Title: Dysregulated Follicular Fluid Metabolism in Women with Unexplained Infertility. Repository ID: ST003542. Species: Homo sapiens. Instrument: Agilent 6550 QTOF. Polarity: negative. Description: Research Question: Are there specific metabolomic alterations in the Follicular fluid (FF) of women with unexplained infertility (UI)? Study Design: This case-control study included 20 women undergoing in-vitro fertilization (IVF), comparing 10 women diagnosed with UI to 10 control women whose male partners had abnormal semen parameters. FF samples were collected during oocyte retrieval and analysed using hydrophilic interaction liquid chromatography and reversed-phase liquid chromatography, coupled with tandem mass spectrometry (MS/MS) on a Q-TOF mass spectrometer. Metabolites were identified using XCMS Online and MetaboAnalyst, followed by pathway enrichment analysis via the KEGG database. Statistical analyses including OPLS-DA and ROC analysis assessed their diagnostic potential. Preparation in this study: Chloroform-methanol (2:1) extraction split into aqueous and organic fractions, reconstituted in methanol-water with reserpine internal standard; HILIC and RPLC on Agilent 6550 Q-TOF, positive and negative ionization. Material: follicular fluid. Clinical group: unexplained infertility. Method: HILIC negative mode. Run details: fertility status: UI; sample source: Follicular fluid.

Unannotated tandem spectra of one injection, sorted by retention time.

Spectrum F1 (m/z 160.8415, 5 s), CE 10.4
118.0111; 14
118.0304; 11
125.8579; 2
160.8407; 100

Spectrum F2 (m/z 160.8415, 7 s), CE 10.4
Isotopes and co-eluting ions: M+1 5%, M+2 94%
118.0081; 41
119.0156; 63
148.9429; 20
160.8396; 100

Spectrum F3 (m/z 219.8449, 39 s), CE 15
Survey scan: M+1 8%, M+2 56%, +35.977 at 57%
101.9417; 16
104.9785; 31
108.9459; 14
110.9044; 10
111.9667; 4
118.9962; 11
121.9893; 19
123.8889; 30
123.9010; 25
125.8987; 17
129.8465; 10
145.0047; 13
147.8918; 22
148.8918; 14
149.8963; 6
152.9859; 15
154.9213; 2
154.9916; 8
158.9078; 7
160.9378; 6
162.8384; 3
164.8621; 19
164.9156; 5
166.8668; 90
167.8439; 5
168.8647; 24
176.9457; 3
178.0350; 8
183.9413; 11
184.8519; 31
184.8763; 48
185.8508; 9
201.8043; 14
201.8358; 23
203.8047; 7
203.8331; 100

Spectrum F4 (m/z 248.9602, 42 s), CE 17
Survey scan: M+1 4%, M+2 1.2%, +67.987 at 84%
112.9860; 100
114.0198; 7
248.9621; 8

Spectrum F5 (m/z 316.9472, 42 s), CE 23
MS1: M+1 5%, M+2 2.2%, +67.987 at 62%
112.9850; 100
113.9875; 5

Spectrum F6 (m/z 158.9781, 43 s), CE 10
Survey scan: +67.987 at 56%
114.9769; 100
115.5914; 10
116.9808; 80

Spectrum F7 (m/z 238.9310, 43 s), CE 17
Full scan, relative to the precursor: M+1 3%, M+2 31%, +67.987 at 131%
104.9464; 3
112.0807; 5
131.0823; 100
132.0828; 6
154.9902; 3
173.0991; 7
190.9941; 2
222.0934; 3

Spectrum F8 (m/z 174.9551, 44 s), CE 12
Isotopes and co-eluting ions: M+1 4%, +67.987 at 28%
102.9579; 43
130.9504; 63
130.9648; 100
146.9484; 47

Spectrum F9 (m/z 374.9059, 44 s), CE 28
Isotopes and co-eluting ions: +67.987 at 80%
102.9548; 100
104.9535; 39
112.9685; 13
112.9865; 30
113.9893; 3
126.9891; 3
130.9645; 24
131.0849; 9
138.0704; 5
145.0996; 13
163.0480; 5
166.9834; 3
167.0558; 12
173.1067; 4
174.9455; 9
174.9571; 10
187.0861; 5
187.1113; 11
209.0913; 7
239.0947; 8

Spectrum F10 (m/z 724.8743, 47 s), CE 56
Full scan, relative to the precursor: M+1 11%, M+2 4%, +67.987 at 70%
112.9854; 100
180.9732; 6

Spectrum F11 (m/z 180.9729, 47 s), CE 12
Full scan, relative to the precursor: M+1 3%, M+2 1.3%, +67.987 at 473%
112.9857; 100

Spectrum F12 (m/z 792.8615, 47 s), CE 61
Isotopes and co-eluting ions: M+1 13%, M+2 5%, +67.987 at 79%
112.9850; 100
180.9517; 3
180.9732; 7
248.9589; 5
